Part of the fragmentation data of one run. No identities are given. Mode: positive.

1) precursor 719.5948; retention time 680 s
- 158.9689|11
- 200.9471|8
- 226.9500|55
- 243.9364|20
- 244.9835|10
- 310.9934|10
- 351.2512|100
- 352.2471|23
- 362.9185|10
- 719.5939|55

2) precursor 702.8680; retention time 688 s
- 158.9633|23
- 226.8695|2
- 226.9170|10
- 226.9511|100
- 227.9560|2
- 228.9548|2
- 294.9092|3
- 294.9384|7
- 362.9295|11
- 430.9077|4

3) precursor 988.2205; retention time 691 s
- 200.9487|7
- 226.9499|43
- 243.9438|8
- 270.9718|17
- 355.0741|6
- 362.9269|8
- 371.0854|8
- 379.9191|6
- 447.8966|11
- 988.2114|100

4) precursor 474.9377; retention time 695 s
- 129.0093|5
- 134.0171|10
- 135.0028|100
- 137.0050|5
- 162.0076|5
- 200.9556|10
- 202.9969|6
- 250.1737|5
- 252.9771|6
- 270.9720|11

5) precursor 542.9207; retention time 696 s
- 133.9833|6
- 135.0025|100
- 200.9490|27
- 256.2636|6
- 269.0031|6
- 270.9826|19
- 284.2623|6
- 311.2787|12
- 311.3071|6
- 540.5283|7

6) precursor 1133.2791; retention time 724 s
- 158.9591|16
- 226.9475|41
- 239.0937|14
- 270.9723|11
- 299.0723|11
- 355.0626|17
- 362.9292|13
- 430.9120|16
- 437.1880|12
- 1133.2732|100

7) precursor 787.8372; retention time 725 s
- 107.9672|11
- 158.9618|18
- 184.0730|100
- 226.9503|94
- 243.9410|28
- 244.9809|19
- 270.9802|12
- 294.9435|13
- 362.9272|13
- 379.9230|12

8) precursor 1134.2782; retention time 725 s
- 158.9553|13
- 226.9511|36
- 239.0938|6
- 270.9717|13
- 294.9405|14
- 299.0566|7
- 362.9144|7
- 430.9143|9
- 592.8110|6
- 1134.2764|100

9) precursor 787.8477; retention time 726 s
- 135.0030|7
- 158.9639|20
- 184.0737|100
- 226.9497|67
- 242.9092|6
- 243.9374|16
- 270.9794|6
- 294.9452|9
- 311.9244|6
- 362.9272|7

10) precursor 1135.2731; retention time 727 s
- 135.0032|6
- 158.9669|16
- 226.9526|44
- 270.9719|8
- 362.9205|12
- 430.9096|6
- 1133.0876|8
- 1133.1373|9
- 1133.2793|100
- 1135.2811|91

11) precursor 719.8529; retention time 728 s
- 135.0095|13
- 158.9627|42
- 175.9522|12
- 200.9477|20
- 226.9521|100
- 227.9572|10
- 243.9396|22
- 244.9813|18
- 270.9720|15
- 310.9326|10

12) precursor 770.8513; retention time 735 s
- 158.9649|16
- 200.9551|2
- 226.9517|100
- 227.9538|3
- 228.9601|1
- 294.9373|4
- 362.9231|15
- 363.9289|1
- 430.9158|10
- 498.8961|2

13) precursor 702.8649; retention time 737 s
- 158.9648|26
- 184.0742|10
- 200.9517|1
- 226.9502|100
- 227.9523|2
- 228.9534|1
- 294.9389|5
- 362.9183|9
- 430.9153|5
- 566.8971|1

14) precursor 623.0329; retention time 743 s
- 393.9710|28
- 413.9829|12
- 415.9788|11
- 455.9894|19
- 475.9945|20
- 477.9869|37
- 540.0035|100
- 541.0114|11
- 558.0139|32
- 623.0352|96

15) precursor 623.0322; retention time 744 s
- 331.9449|15
- 393.9734|22
- 413.9736|19
- 415.9650|17
- 455.9857|26
- 475.9883|25
- 477.9831|31
- 540.0045|100
- 558.0124|38
- 623.0339|91

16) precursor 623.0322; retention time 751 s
- 393.9706|20
- 413.9786|13
- 415.9716|14
- 455.9888|16
- 475.9897|19
- 477.9883|40
- 540.0063|100
- 541.0100|14
- 558.0107|30
- 623.0295|81

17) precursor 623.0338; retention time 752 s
- 351.9606|11
- 393.9694|24
- 413.9737|12
- 455.9864|19
- 475.9907|20
- 477.9872|51
- 540.0027|93
- 541.0132|12
- 558.0164|31
- 623.0331|100

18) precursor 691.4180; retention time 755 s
- 171.0063|5
- 189.0060|5
- 301.1361|71
- 302.1439|17
- 342.1631|3
- 413.2648|100
- 413.3605|3
- 414.2680|26
- 622.0294|4
- 689.1639|7

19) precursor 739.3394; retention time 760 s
- 167.0492|8
- 301.1406|20
- 302.1097|5
- 349.0555|8
- 413.1786|7
- 413.2653|100
- 414.2225|11
- 414.2674|18
- 415.2717|7
- 622.0361|6

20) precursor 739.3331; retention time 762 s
- 189.0171|6
- 299.0667|8
- 301.1393|26
- 347.2533|14
- 349.0519|11
- 413.1823|10
- 413.2653|100
- 414.2633|28
- 415.2591|9
- 486.1603|5

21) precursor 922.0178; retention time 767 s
- 132.9880|2
- 274.8656|2
- 301.1401|100
- 302.0480|3
- 302.1448|21
- 342.1630|2
- 413.2645|3
- 644.0076|7
- 747.6800|2
- 922.0177|51

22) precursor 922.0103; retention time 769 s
- 301.0586|3
- 301.1384|100
- 302.0959|5
- 302.1418|17
- 343.1938|2
- 413.2433|2
- 414.2697|3
- 644.0118|6
- 922.0186|50

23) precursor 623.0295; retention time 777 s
- 393.9683|21
- 413.9752|16
- 415.9700|14
- 455.9894|22
- 475.9941|25
- 477.9866|38
- 540.0046|100
- 541.0070|12
- 558.0181|33
- 623.0303|100

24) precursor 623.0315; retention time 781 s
- 393.9696|22
- 413.9778|15
- 415.9708|17
- 455.9867|19
- 475.9906|22
- 477.9916|40
- 540.0071|100
- 541.0074|13
- 558.0170|34
- 623.0321|100

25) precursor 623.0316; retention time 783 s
- 393.9699|22
- 413.9763|16
- 415.9720|14
- 455.9851|19
- 475.9925|22
- 477.9886|36
- 540.0062|100
- 541.0065|13
- 558.0172|32
- 623.0313|81

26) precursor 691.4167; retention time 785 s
- 171.0015|4
- 189.0161|5
- 301.1416|72
- 302.1374|10
- 319.1518|4
- 413.2665|100
- 414.2430|15
- 414.2702|21
- 454.2613|5
- 622.0322|10

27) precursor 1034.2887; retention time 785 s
- 189.0193|2
- 301.1399|11
- 302.1425|3
- 413.1607|3
- 413.2644|100
- 414.1902|4
- 414.2684|30
- 415.2699|6
- 454.2986|3
- 644.0033|2

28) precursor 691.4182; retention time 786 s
- 189.0154|11
- 301.1411|76
- 302.1422|17
- 413.1874|9
- 413.2625|100
- 414.2654|34
- 415.2634|4
- 431.2668|5
- 540.0121|5
- 602.0353|4

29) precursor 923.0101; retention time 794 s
- 301.0587|6
- 301.1397|100
- 302.1429|16
- 407.4518|6
- 413.2520|7
- 414.2681|5
- 790.0068|8

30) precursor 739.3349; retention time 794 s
- 171.0070|9
- 299.0637|10
- 301.1322|20
- 347.2565|21
- 349.0610|16
- 349.2517|8
- 359.0290|9
- 413.2666|100
- 414.2643|32
- 622.0298|13

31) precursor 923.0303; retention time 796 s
- 276.8240|6
- 301.0499|6
- 301.1380|100
- 302.1374|17
- 303.1485|7
- 413.2314|7
- 500.0661|6
- 643.9418|6
- 678.9859|6
- 789.9968|8

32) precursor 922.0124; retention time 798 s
- 301.0558|3
- 301.1414|84
- 302.0866|4
- 302.1413|12
- 445.8723|3
- 644.0068|11
- 922.0178|100

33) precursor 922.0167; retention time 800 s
- 123.0839|3
- 301.0832|6
- 301.1417|68
- 302.0765|3
- 302.1416|25
- 615.0551|4
- 644.0015|9
- 645.0132|4
- 922.0156|100

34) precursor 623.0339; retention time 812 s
- 393.9706|26
- 413.9745|16
- 415.9695|13
- 455.9872|19
- 475.9938|24
- 477.9924|43
- 540.0059|100
- 541.0104|13
- 558.0181|39
- 623.0311|91

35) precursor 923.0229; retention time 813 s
- 301.1424|100
- 301.2046|10
- 302.1455|44
- 413.2642|11
- 644.0048|15
- 790.0112|15
- 889.0926|8
- 923.0255|59

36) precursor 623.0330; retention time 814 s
- 393.9699|25
- 413.9756|16
- 415.9705|13
- 455.9891|21
- 475.9928|25
- 477.9900|39
- 540.0055|99
- 541.0106|14
- 558.0180|34
- 623.0321|100

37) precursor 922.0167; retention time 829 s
- 301.0923|3
- 301.1355|38
- 302.1429|10
- 413.2737|4
- 645.0422|3
- 677.9842|3
- 922.0181|100

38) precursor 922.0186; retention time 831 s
- 301.1418|58
- 302.1062|4
- 302.1379|12
- 413.2735|4
- 430.7159|3
- 530.0049|2
- 644.0153|3
- 922.0160|100

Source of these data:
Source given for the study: animalia
MS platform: maXis
Preparation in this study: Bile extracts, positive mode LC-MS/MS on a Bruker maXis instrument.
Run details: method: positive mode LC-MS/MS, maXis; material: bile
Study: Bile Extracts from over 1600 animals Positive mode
